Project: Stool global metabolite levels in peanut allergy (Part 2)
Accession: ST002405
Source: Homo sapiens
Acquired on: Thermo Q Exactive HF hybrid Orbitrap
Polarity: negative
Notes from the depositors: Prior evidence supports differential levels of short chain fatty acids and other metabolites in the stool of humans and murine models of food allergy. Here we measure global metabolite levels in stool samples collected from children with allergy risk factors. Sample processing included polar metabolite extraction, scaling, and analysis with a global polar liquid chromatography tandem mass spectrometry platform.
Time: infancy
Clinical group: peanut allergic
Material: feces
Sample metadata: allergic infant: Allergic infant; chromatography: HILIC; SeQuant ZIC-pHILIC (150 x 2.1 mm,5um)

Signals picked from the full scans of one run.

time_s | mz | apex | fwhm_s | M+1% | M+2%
279 | 116.9337 | 2.1e5 | 16 | - | -
279 | 198.0404 | 1.1e5 | 27 | - | -
279 | 137.0239 | 8.7e4 | 12 | - | -
279 | 103.0391 | 7.5e4 | 22 | - | -
279 | 125.8996 | 6.3e4 | 10 | - | -
279 | 107.9332 | 6.3e4 | 12 | - | -
279 | 74.9897 | 4.6e4 | 39 | - | -
279 | 146.0242 | 4.6e4 | 29 | - | -
279 | 127.0394 | 4.6e4 | 11 | - | -
279 | 174.0487 | 4.5e4 | 18 | - | -
280 | 105.9351 | 1.4e5 | 17 | - | -
281 | 123.9013 | 2.3e5 | 23 | - | -
281 | 241.0828 | 2.0e5 | 27 | - | -
281 | 287.0560 | 1.4e5 | 23 | 19 | -
281 | 207.9896 | 8.0e4 | 37 | - | -
281 | 396.0109 | 7.6e4 | 17 | - | -
281 | 153.0551 | 7.6e4 | 17 | - | -
281 | 212.8343 | 7.2e4 | 11 | - | -
281 | 379.1398 | 6.9e4 | 41 | - | -
281 | 197.5015 | 6.7e4 | 16 | - | -
281 | 187.0609 | 6.6e4 | 11 | - | -
281 | 204.9807 | 5.9e4 | 14 | - | -
281 | 162.0848 | 4.6e4 | 8 | - | -
281 | 113.0235 | 4.6e4 | 16 | - | -
281 | 128.0346 | 4.3e4 | 26 | - | -
281 | 198.0764 | 4.3e4 | 41 | - | -
283 | 105.0549 | 1.7e5 | 6 | - | -
283 | 157.0499 | 4.9e4 | 26 | - | -
283 | 229.5823 | 4.7e4 | 41 | - | -
284 | 105.0548 | 1.6e5 | 18 | - | -
284 | 102.0633 | 7.6e4 | 5 | - | -
284 | 103.0392 | 7.3e4 | 11 | - | -
284 | 125.8984 | 5.7e4 | 12 | - | -
284 | 149.0604 | 5.6e4 | 21 | - | -
284 | 87.0077 | 4.1e4 | 25 | - | -
285 | 117.0314 | 2.1e5 | 17 | - | -
285 | 271.0823 | 7.7e4 | 56 | - | -
285 | 176.0380 | 7.0e4 | 15 | - | -
285 | 304.0787 | 5.1e4 | 25 | - | -
286 | 289.0718 | 8.9e4 | 20 | 17 | -
